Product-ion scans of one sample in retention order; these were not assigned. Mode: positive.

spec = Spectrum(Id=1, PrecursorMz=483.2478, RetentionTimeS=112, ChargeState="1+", masses=[199.095,227.180,415.212,447.200,464.212,465.154,466.168,472.287,474.004,474.795], heights=[46,50,999,65,43,635,170,55,52,85])

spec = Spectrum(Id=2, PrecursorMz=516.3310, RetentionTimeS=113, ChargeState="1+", masses=[472.285,480.352,481.115,493.919,498.216,499.118,500.055,504.111,504.824,507.093], heights=[279,139,234,194,952,999,290,210,251,387])

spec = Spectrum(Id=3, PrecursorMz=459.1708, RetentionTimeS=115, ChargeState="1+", masses=[227.126,371.966,403.177,413.359,415.228,423.217,441.302,442.254,450.179,450.910], heights=[91,107,645,135,271,111,999,434,163,172])

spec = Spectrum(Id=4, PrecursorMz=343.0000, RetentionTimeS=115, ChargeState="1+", masses=[91.057,240.231,313.003,325.039,325.098,325.218,325.987,326.957,326.989,332.917], heights=[567,348,778,499,258,839,999,383,642,152])

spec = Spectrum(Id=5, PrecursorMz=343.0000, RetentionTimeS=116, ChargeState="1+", masses=[240.187,243.090,297.241,307.209,313.057,324.234,325.266,326.199,326.953,327.877], heights=[444,186,72,89,280,148,777,157,999,60])

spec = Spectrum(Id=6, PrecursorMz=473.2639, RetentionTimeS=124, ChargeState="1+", masses=[207.102,395.146,413.165,416.251,417.248,429.251,431.056,455.207,456.211,463.959], heights=[130,86,306,173,178,302,657,999,450,373])

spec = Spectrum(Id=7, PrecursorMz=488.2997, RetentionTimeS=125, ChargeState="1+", masses=[281.162,295.059,400.977,415.206,443.302,444.191,445.221,470.284,471.292,479.702], heights=[59,78,157,999,59,97,64,356,215,113])

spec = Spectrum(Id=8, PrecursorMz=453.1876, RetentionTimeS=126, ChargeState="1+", masses=[102.128,119.001,210.184,256.862,308.018,327.077,369.116,373.019,435.332,453.188], heights=[65,16,32,18,16,20,16,19,61,999])

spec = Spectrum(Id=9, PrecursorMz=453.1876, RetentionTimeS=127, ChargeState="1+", masses=[352.149,393.264,396.921,407.266,409.324,425.467,434.394,435.265,436.253,444.168], heights=[205,54,63,69,79,61,120,999,410,124])

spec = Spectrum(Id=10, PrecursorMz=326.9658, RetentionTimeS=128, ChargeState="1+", masses=[95.085,98.984,120.047,174.992,233.036,239.811,285.008,308.061,309.065,326.962], heights=[28,666,22,152,38,21,44,51,23,999])

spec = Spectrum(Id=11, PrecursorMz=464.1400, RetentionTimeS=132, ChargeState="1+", masses=[91.039,104.962,166.184,174.944,229.150,234.167,296.901,349.166,351.072,404.942], heights=[192,190,194,199,201,187,203,187,198,999])

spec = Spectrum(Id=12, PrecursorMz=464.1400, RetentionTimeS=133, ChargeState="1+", masses=[339.395,363.141,404.094,420.246,428.119,429.295,446.106,447.135,455.299,455.931], heights=[99,57,50,77,63,55,935,999,62,149])

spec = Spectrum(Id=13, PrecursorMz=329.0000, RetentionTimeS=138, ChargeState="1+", masses=[174.945,177.001,187.078,215.157,250.975,252.961,255.292,310.268,311.176,312.158], heights=[90,53,31,35,504,999,49,40,332,60])

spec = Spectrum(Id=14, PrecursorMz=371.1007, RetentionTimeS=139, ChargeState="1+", masses=[91.057,149.045,167.055,266.999,268.978,281.051,285.009,299.061,301.059,355.069], heights=[134,84,33,42,70,38,999,53,33,375])

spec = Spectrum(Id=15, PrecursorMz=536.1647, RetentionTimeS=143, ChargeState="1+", masses=[149.045,167.055,221.084,223.063,281.051,299.061,344.976,359.028,415.035,520.917], heights=[401,126,95,77,598,999,250,147,329,74])

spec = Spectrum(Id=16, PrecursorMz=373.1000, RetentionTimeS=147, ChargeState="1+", masses=[91.057,149.045,187.096,270.975,283.047,285.009,286.010,287.006,301.057,357.067], heights=[161,47,59,104,48,238,147,999,43,516])

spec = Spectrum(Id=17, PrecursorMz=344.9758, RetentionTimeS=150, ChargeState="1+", masses=[108.044,120.048,269.976,286.009,288.290,309.061,317.092,326.072,327.072,344.974], heights=[223,198,301,308,592,348,395,312,999,908])

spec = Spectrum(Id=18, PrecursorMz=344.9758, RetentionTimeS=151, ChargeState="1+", masses=[233.121,285.123,301.195,313.286,314.869,326.126,327.117,328.133,329.017,335.760], heights=[23,28,41,41,65,153,999,82,135,32])

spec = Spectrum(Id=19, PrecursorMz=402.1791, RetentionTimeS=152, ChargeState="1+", masses=[167.964,249.852,283.262,325.040,326.966,342.994,344.975,384.059,386.931,395.678], heights=[80,73,999,79,109,70,721,284,275,76])

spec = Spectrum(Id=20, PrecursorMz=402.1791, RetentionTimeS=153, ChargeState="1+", masses=[283.302,325.045,357.873,366.389,367.308,373.893,384.263,385.154,386.893,393.160], heights=[454,126,73,64,97,84,538,999,398,92])

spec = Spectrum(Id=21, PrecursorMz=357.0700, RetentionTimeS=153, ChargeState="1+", masses=[91.057,93.054,108.044,268.996,269.980,270.975,285.009,286.010,287.006,357.067], heights=[180,33,143,39,29,70,349,344,999,893])

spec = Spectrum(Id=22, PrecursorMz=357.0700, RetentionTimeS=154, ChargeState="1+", masses=[245.113,267.005,268.018,268.933,286.972,321.135,327.106,339.044,340.095,341.073], heights=[59,228,155,999,251,95,69,651,216,137])

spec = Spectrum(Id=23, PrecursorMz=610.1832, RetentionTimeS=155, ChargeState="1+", masses=[149.045,221.084,239.095,281.051,285.009,299.061,355.069,400.984,415.035,418.993], heights=[141,272,134,114,330,203,999,98,90,87])

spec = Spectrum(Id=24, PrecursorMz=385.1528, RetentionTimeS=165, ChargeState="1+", masses=[129.953,144.947,175.002,238.000,263.045,264.046,287.124,304.021,356.053,367.335], heights=[203,210,914,210,999,387,884,264,651,260])

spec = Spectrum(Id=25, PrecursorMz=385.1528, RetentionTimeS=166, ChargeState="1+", masses=[119.159,263.068,295.089,327.130,343.146,349.211,366.279,367.197,368.208,369.216], heights=[77,73,215,99,85,105,206,999,270,291])

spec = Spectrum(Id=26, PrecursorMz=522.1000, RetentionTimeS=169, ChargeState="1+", masses=[184.062,469.187,478.206,487.193,503.114,504.138,505.105,506.193,513.234], heights=[29,21,24,34,205,534,999,33,68])

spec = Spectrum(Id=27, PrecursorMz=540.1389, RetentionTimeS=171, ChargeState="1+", masses=[195.138,283.047,301.058,303.055,346.974,462.928,480.940,503.993,521.999,523.914], heights=[241,124,113,120,96,999,628,563,104,262])

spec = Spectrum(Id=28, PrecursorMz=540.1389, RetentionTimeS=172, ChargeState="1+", masses=[283.170,496.171,504.117,505.395,507.108,517.474,522.056,523.141,531.042,531.827], heights=[53,42,55,33,166,26,999,891,81,84])

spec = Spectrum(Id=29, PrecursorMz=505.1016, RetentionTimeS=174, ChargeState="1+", masses=[108.012,283.059,461.259,470.296,486.219,487.198,488.239,489.080,495.929,496.781], heights=[284,189,207,170,315,999,261,215,355,169])

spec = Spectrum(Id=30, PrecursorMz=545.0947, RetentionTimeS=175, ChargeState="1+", masses=[485.397,501.265,503.212,509.111,526.355,527.275,528.243,529.129,535.943,536.800], heights=[224,173,147,109,508,849,999,120,388,117])

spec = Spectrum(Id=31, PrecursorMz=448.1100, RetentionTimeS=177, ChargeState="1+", masses=[342.999,388.168,395.299,403.095,404.229,413.236,429.282,430.141,431.137,432.072], heights=[26,30,35,30,82,48,80,256,266,999])

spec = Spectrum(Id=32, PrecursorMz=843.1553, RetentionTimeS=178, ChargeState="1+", masses=[411.060,412.044,790.099,808.117], heights=[762,999,20,382])

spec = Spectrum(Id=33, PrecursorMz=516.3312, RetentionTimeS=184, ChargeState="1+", masses=[355.277,415.211,480.487,481.148,485.272,494.157,498.220,499.274,507.021,507.914], heights=[117,100,123,369,90,163,877,999,233,117])

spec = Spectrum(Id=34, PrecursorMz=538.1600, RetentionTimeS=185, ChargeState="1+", masses=[149.045,281.050,283.048,299.061,300.062,301.059,346.973,417.034,521.918,522.915], heights=[764,587,619,965,403,999,315,593,471,309])

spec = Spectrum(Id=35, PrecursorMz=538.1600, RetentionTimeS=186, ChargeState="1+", masses=[281.014,282.011,283.040,504.327,505.102,519.326,520.206,521.145,522.010], heights=[75,48,97,28,426,33,135,999,34])

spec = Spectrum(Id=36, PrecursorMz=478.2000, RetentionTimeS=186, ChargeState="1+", masses=[115.953,222.942,227.028,230.888,239.057,295.772,310.829,418.996,460.059,476.655], heights=[254,264,230,234,227,227,225,999,436,230])

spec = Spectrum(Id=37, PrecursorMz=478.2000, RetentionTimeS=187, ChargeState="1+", masses=[337.267,369.230,371.069,434.257,443.205,460.079,461.174,462.000,468.841,469.911], heights=[44,49,145,44,56,432,999,115,42,56])

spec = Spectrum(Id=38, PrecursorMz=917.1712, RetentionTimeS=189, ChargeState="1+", masses=[412.044,487.116,502.102,512.445,806.103,824.098,863.141,881.147,899.160,917.167], heights=[418,45,322,22,238,46,64,199,999,122])

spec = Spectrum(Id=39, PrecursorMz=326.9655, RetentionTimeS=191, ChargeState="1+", masses=[98.984,109.101,133.086,153.070,174.992,233.036,285.009,308.061,311.940,326.963], heights=[251,11,22,19,41,26,21,31,19,999])

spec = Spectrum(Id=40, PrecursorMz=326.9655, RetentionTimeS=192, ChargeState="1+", masses=[133.040,175.045,177.065,250.979,267.312,271.123,283.208,308.195,309.162,310.273], heights=[98,105,71,999,39,60,50,98,331,46])

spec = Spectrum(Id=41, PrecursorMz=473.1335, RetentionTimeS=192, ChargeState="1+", masses=[186.025,296.907,315.219,395.066,413.075,431.082,473.128], heights=[28,24,29,80,999,144,37])

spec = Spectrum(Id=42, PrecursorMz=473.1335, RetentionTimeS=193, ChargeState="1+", masses=[375.386,413.125,417.222,429.190,431.089,432.807,455.439,456.346,464.052,464.850], heights=[52,970,68,42,999,80,342,126,131,58])

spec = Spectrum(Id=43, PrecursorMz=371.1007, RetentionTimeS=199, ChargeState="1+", masses=[91.057,149.044,151.041,167.055,266.998,268.978,285.009,299.061,301.058,355.069], heights=[155,92,32,34,46,80,999,56,40,379])

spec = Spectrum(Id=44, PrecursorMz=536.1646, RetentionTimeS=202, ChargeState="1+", masses=[149.045,167.055,221.084,223.063,281.051,299.061,341.018,344.976,359.028,415.036], heights=[410,153,109,90,609,999,67,252,143,337])

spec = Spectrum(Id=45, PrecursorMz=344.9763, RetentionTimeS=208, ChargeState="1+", masses=[135.967,172.097,200.796,326.072,327.073,327.237,344.977], heights=[157,177,144,252,999,172,555])

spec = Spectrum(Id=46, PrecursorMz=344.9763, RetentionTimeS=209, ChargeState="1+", masses=[173.164,242.215,288.353,301.119,309.168,315.141,326.184,327.111,328.108,328.998], heights=[49,30,24,31,25,30,211,999,101,159])

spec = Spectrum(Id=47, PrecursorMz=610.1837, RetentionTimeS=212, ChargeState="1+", masses=[149.045,221.084,239.095,281.051,285.009,299.061,355.070,400.985,415.036,418.995], heights=[133,264,151,127,355,225,999,100,87,70])

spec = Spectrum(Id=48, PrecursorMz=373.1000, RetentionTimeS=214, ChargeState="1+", masses=[91.057,111.044,187.096,270.975,283.262,285.009,286.008,287.006,301.059,357.067], heights=[218,83,111,62,88,264,140,999,80,436])

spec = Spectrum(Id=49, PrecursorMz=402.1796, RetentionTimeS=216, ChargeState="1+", masses=[283.239,325.061,358.252,366.290,367.254,384.163,385.209,386.954,392.991,393.744], heights=[101,27,22,21,52,359,999,173,186,65])

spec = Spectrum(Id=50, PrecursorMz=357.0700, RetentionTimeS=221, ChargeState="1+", masses=[91.057,93.054,108.044,268.995,269.978,270.975,285.009,286.010,287.007,357.066], heights=[245,45,83,56,38,77,342,354,999,229])

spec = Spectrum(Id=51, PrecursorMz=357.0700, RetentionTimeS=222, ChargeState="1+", masses=[245.099,266.989,267.980,268.984,286.116,287.085,338.255,339.192,340.226,341.039], heights=[94,258,234,999,50,177,56,608,199,147])

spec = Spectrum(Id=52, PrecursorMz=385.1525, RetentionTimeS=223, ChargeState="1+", masses=[214.122,295.144,339.215,349.061,366.347,367.212,368.253,369.169,375.829,376.692], heights=[135,209,113,105,150,999,298,305,185,395])

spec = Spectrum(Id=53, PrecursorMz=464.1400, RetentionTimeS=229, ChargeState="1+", masses=[306.151,404.002,423.884,446.250,447.119,452.690,453.431,455.093,455.951,458.396], heights=[58,64,80,513,999,204,72,160,172,153])

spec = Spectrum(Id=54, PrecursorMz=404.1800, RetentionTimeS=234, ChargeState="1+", masses=[263.158,285.175,351.257,382.295,385.239,386.190,387.241,393.199,395.072,395.799], heights=[151,105,299,81,155,999,250,282,110,130])

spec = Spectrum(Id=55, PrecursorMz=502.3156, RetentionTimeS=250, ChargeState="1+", masses=[361.171,415.270,457.742,467.210,479.867,484.113,485.233,493.081,494.074,496.034], heights=[172,177,118,143,184,827,999,333,488,302])

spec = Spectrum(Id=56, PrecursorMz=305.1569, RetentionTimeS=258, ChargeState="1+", masses=[106.065,215.101,216.247,259.319,261.173,277.197,287.093,288.163,295.994,296.711], heights=[62,57,69,93,78,69,999,99,225,137])

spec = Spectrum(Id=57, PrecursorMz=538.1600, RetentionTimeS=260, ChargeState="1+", masses=[149.045,167.055,281.050,282.051,283.048,299.061,300.062,301.058,346.973,417.033], heights=[640,239,506,251,615,932,409,999,325,600])

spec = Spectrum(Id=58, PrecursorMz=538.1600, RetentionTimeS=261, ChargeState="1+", masses=[281.042,282.024,283.128,504.168,505.123,519.690,520.467,521.181,526.443,529.931], heights=[92,53,120,24,391,67,105,999,56,25])

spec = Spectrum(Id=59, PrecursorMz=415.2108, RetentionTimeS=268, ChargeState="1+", masses=[119.031,126.978,133.016,177.047,277.073,295.091,327.122,371.195,397.218,406.409], heights=[999,66,171,77,71,262,62,75,99,379])

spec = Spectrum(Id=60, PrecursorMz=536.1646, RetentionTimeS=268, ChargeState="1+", masses=[149.045,167.055,221.084,223.063,281.051,299.061,341.017,344.976,359.028,415.036], heights=[398,146,106,89,606,999,76,250,151,335])

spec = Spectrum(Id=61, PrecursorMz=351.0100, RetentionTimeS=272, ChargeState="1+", masses=[263.202,265.812,269.224,275.122,307.053,315.206,333.182,334.205,342.000,345.197], heights=[101,124,210,123,351,128,999,260,205,367])

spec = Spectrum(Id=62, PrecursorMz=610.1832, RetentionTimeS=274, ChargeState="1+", masses=[133.086,149.045,221.084,239.094,281.050,285.009,299.061,355.069,400.984,415.036], heights=[66,128,251,160,128,354,200,999,102,74])

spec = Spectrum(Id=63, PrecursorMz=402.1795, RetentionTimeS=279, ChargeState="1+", masses=[283.349,366.915,384.323,385.211,385.860,386.905,393.370], heights=[21,32,111,999,36,55,716])

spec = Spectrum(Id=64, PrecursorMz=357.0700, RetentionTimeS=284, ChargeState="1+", masses=[91.057,93.054,108.044,268.996,269.978,270.974,285.009,286.010,287.006,357.067], heights=[191,35,68,47,33,74,344,438,999,856])

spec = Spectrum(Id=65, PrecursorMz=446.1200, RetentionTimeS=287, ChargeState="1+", masses=[341.953,411.279,427.381,428.381,429.242,430.083,437.075,437.798], heights=[50,23,29,125,401,999,933,248])

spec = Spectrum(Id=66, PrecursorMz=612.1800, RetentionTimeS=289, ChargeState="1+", masses=[149.045,221.084,239.094,285.009,286.008,287.005,299.061,355.069,356.070,357.067], heights=[161,311,180,310,159,188,186,605,363,999])

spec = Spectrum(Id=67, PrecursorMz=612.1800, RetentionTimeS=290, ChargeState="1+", masses=[220.972,280.974,283.100,355.035,356.061,357.035,373.175,579.183,594.352,595.272], heights=[51,50,54,597,389,999,74,63,173,140])

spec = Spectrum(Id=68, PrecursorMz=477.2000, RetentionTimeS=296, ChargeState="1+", masses=[90.019,90.063,133.086,134.089,177.112,178.115,306.851,357.125,387.137,417.149], heights=[129,147,999,297,154,93,283,145,324,167])

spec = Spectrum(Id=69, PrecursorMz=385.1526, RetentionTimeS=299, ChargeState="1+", masses=[133.048,177.142,286.921,295.109,366.322,367.223,368.166,369.210,376.228,376.954], heights=[155,154,154,160,200,999,362,140,458,195])

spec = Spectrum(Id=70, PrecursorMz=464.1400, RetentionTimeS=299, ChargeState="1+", masses=[133.087,164.919,180.896,263.043,292.714,306.087,322.825,346.192,404.940,445.997], heights=[200,156,292,325,146,395,999,141,954,318])

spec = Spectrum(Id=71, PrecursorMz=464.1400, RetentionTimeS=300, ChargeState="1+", masses=[405.224,420.298,428.307,429.239,438.497,446.273,447.152,453.424,455.475,458.468], heights=[55,63,34,120,39,494,999,76,262,97])

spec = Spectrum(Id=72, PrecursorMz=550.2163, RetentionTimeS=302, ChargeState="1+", masses=[184.136,221.080,295.072,369.148,443.083,515.113,532.379,533.259,539.522,541.536], heights=[61,325,199,310,133,144,373,999,68,84])

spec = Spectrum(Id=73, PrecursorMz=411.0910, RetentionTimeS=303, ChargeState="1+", masses=[305.238,323.153,367.235,369.190,392.362,393.247,394.155,399.475,402.028,402.861], heights=[218,193,217,224,218,999,434,344,319,228])

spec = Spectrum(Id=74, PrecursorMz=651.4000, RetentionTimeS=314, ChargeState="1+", masses=[537.211,538.045,589.493,609.920,610.864,633.788,634.497,635.433,642.554,643.498], heights=[92,111,50,80,64,644,506,182,999,58])

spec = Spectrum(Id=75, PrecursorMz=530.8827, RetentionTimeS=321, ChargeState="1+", masses=[417.034,470.901,489.040,489.882,507.848,512.174,513.177,513.973,521.952,522.813], heights=[43,29,30,999,254,59,174,106,66,122])

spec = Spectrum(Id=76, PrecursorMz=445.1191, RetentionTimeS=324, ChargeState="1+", masses=[133.086,149.045,158.964,233.940,251.951,304.868,341.017,345.938,359.028,398.855], heights=[215,325,704,193,251,298,440,368,888,999])

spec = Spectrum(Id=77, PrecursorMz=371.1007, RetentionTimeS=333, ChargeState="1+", masses=[91.057,133.086,149.045,151.041,266.998,268.978,281.051,285.009,299.061,355.069], heights=[163,72,97,37,40,77,43,999,61,395])

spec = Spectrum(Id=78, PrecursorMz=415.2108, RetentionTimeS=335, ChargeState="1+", masses=[91.040,119.045,126.992,133.002,277.053,279.178,295.061,397.168,398.107,406.402], heights=[31,999,62,60,70,34,260,108,53,164])

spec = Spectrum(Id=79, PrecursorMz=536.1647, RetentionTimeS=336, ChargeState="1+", masses=[149.045,167.055,221.084,223.063,281.051,299.061,344.976,359.028,395.857,415.036], heights=[435,145,93,86,612,999,253,156,163,355])

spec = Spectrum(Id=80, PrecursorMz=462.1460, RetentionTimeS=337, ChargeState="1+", masses=[205.956,229.957,291.938,309.949,362.909,385.926,386.877,402.964,404.943,444.026], heights=[368,408,999,342,672,291,269,796,368,675])

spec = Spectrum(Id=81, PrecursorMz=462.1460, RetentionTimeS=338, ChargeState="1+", masses=[337.233,347.883,367.912,385.883,420.867,427.164,438.845,444.301,445.102,453.387], heights=[100,93,357,71,273,69,71,408,999,92])

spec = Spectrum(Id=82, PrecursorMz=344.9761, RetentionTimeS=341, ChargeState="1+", masses=[116.041,155.085,173.090,250.966,288.359,299.162,326.179,327.147,328.146,328.933], heights=[83,67,73,57,39,61,197,999,219,115])

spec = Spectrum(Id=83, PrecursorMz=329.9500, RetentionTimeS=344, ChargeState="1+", masses=[225.070,226.144,253.093,254.086,270.193,284.200,288.898,311.235,312.096,313.006], heights=[158,49,67,56,58,66,460,403,999,251])

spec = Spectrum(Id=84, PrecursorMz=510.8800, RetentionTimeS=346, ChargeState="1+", masses=[91.964,205.957,298.892,299.889,392.879,393.875,394.859,412.869,417.875,488.845], heights=[118,364,152,469,159,752,999,187,141,614])

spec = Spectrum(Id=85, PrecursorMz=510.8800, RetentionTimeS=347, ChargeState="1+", masses=[396.141,397.125,468.782,469.866,486.854,487.852,492.277,494.318,501.842,502.830], heights=[30,58,137,999,37,292,67,109,292,522])

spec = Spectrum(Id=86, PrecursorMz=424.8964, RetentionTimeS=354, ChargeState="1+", masses=[158.908,310.977,330.874,365.097,378.835,383.867,406.132,407.121,408.034,415.711], heights=[999,73,105,58,39,127,170,370,98,98])

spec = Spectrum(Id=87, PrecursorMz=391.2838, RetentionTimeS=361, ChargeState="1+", masses=[113.063,148.967,166.948,261.095,279.060,349.889,350.862,373.120,374.086,382.329], heights=[369,922,187,255,999,495,110,348,210,763])

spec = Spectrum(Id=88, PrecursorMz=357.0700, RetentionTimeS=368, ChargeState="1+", masses=[91.057,93.054,108.044,268.995,270.975,285.009,286.010,287.007,341.037,357.067], heights=[177,37,81,45,74,359,405,999,35,859])

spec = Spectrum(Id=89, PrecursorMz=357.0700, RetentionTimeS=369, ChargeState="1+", masses=[254.243,257.031,267.032,268.935,321.069,329.136,338.395,339.183,340.148,341.020], heights=[152,274,189,586,121,161,115,999,346,150])

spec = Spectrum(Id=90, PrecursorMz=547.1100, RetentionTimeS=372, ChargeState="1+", masses=[209.010,209.117,226.013,285.042,299.057,303.052,357.062,359.078,431.099,433.115], heights=[77,135,92,209,101,264,173,136,999,109])

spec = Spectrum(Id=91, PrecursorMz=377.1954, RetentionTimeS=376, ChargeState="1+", masses=[191.083,209.030,221.065,262.965,335.995,359.121,360.097,362.155,368.456,369.216], heights=[72,999,38,35,34,178,88,108,169,38])

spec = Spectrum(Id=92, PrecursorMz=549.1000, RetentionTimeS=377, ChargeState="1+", masses=[209.117,267.032,287.036,305.047,359.057,361.074,415.087,433.094,435.110,549.107], heights=[66,32,90,124,118,193,32,999,461,36])

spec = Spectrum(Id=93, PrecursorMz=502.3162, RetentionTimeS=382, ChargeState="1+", masses=[361.315,460.009,460.884,461.962,478.959,484.146,485.203,485.857,493.215,493.941], heights=[117,115,634,472,159,543,999,115,212,460])

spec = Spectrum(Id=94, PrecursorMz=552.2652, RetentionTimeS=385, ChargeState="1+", masses=[438.157,508.089,510.853,511.842,517.254,534.314,535.219,536.045,543.091,543.923], heights=[157,29,100,43,999,282,338,28,45,40])

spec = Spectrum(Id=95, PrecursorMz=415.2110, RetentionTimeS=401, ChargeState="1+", masses=[119.044,126.981,132.980,277.063,279.075,295.084,397.144,398.157,406.114,406.827], heights=[999,67,57,71,37,257,130,38,34,30])

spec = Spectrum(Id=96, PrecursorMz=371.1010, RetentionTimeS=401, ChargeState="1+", masses=[91.057,149.045,165.088,166.093,195.099,256.160,268.978,285.009,299.062,355.070], heights=[139,89,180,89,74,56,65,999,66,392])

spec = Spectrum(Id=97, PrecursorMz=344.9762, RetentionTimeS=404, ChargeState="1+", masses=[173.055,285.299,288.248,299.205,309.165,314.979,326.112,327.140,328.171,328.944], heights=[47,36,37,45,59,50,239,999,130,130])

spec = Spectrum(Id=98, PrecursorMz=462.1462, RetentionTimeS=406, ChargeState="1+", masses=[348.098,367.967,420.894,427.140,432.275,438.872,444.242,445.135,452.979,453.926], heights=[57,105,147,276,49,56,643,999,65,90])

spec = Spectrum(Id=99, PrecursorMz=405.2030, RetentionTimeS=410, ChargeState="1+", masses=[231.030,287.086,349.111,387.162,388.149], heights=[499,999,873,111,22])

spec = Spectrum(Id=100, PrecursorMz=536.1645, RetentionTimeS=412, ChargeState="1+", masses=[149.045,167.055,221.084,223.063,281.051,299.061,344.976,359.028,415.036,520.917], heights=[511,178,83,79,623,999,335,115,112,75])

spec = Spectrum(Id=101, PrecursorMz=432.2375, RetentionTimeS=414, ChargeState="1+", masses=[319.021,320.895,322.877,343.073,344.056,397.129,402.169,414.167,415.190,422.916], heights=[52,229,168,51,85,79,76,390,999,60])

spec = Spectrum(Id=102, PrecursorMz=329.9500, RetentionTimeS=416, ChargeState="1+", masses=[226.197,240.174,254.128,283.226,284.207,288.890,311.191,312.155,313.090,321.022], heights=[135,164,209,72,55,232,738,999,522,71])

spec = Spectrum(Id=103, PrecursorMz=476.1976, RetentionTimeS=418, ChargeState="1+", masses=[362.131,369.161,419.126,420.258,434.853,441.178,445.096,458.296,459.228,466.971], heights=[56,121,61,276,190,66,107,333,999,71])

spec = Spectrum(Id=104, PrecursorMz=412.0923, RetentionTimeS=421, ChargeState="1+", masses=[227.051,322.214,323.250,330.013,377.203,393.294,394.265,395.172,395.823,403.496], heights=[260,96,156,138,125,219,994,999,87,156])

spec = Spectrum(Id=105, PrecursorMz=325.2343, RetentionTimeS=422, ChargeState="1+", masses=[165.045,209.066,211.131,233.127,255.142,279.158,284.039,290.207,307.147,308.136], heights=[67,93,394,42,999,74,33,78,202,103])

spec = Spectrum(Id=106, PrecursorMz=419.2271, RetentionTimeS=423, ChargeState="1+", masses=[136.920,221.151,230.906,233.151,248.917,266.927,301.888,342.903,360.913,396.858], heights=[183,96,566,68,999,555,115,167,376,208])

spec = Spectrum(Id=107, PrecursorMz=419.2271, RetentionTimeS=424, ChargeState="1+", masses=[275.137,285.160,324.866,329.171,347.139,363.150,377.882,389.272,401.192,402.163], heights=[146,98,569,162,310,523,234,135,999,368])

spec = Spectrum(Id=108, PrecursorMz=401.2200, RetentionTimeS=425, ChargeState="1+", masses=[129.048,201.076,227.064,311.129,329.118,355.139,365.146,371.159,383.181,384.160], heights=[64,832,97,229,999,64,165,125,690,156])

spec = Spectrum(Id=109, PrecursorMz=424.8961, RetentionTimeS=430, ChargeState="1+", masses=[158.917,311.083,330.906,368.123,383.941,389.146,395.260,406.179,407.192,408.149], heights=[999,86,93,86,106,111,84,516,979,206])

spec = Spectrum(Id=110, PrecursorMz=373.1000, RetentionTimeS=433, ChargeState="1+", masses=[91.058,111.044,187.096,283.263,285.009,286.009,287.007,303.114,337.233,357.067], heights=[133,147,370,260,264,155,999,96,95,526])

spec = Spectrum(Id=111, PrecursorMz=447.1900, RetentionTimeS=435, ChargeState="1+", masses=[119.085,120.089,133.065,134.068,149.059,150.063,158.964,343.013,361.026,400.853], heights=[999,385,326,87,402,256,85,87,193,106])

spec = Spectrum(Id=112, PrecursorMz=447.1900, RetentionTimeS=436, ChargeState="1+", masses=[119.027,120.079,332.987,401.249,411.066,417.239,429.210,430.187,431.090,438.714], heights=[248,100,80,62,94,63,672,283,999,69])

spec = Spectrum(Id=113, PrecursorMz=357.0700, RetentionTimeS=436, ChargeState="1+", masses=[91.057,93.054,108.044,268.994,270.974,285.009,286.009,287.006,341.035,357.067], heights=[167,33,282,37,83,333,380,999,46,901])

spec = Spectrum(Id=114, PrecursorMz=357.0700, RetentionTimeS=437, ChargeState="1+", masses=[254.135,256.994,267.068,268.985,287.003,311.160,321.063,327.116,339.165,340.156], heights=[165,205,148,367,110,193,124,110,999,173])

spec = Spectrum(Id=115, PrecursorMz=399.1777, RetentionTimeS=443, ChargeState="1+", masses=[199.019,227.192,255.148,285.063,299.123,339.183,353.305,363.250,381.211,382.159], heights=[155,33,78,43,999,39,66,43,358,112])

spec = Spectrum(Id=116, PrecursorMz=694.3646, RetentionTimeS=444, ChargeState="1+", masses=[259.050,273.075,459.179,473.262,587.245,601.318,659.331,660.091,676.421,677.347], heights=[105,87,141,232,35,121,999,45,65,491])

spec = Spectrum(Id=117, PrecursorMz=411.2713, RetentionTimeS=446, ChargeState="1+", masses=[132.959,185.045,265.121,297.084,365.216,369.994,375.258,393.211,394.197,411.268], heights=[88,164,122,97,370,101,110,999,209,177])

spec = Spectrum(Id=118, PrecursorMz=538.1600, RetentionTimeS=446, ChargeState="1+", masses=[149.045,281.051,283.048,299.062,300.062,301.059,417.034,460.951,520.023,521.918], heights=[493,419,446,707,368,742,452,999,442,645])

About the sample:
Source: Homo sapiens
Acquired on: LTQ Orbitrap Velos
Study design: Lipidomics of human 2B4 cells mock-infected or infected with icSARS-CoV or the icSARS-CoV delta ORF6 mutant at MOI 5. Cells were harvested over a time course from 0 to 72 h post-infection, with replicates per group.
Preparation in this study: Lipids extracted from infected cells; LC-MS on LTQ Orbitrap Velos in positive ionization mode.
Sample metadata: method: lipidomics, positive ionization, LTQ Orbitrap Velos; strain: 2B4; time: 48 h post-infection; dose: MOI 5; treatment: icSARS-CoV infection; material: cells
Title: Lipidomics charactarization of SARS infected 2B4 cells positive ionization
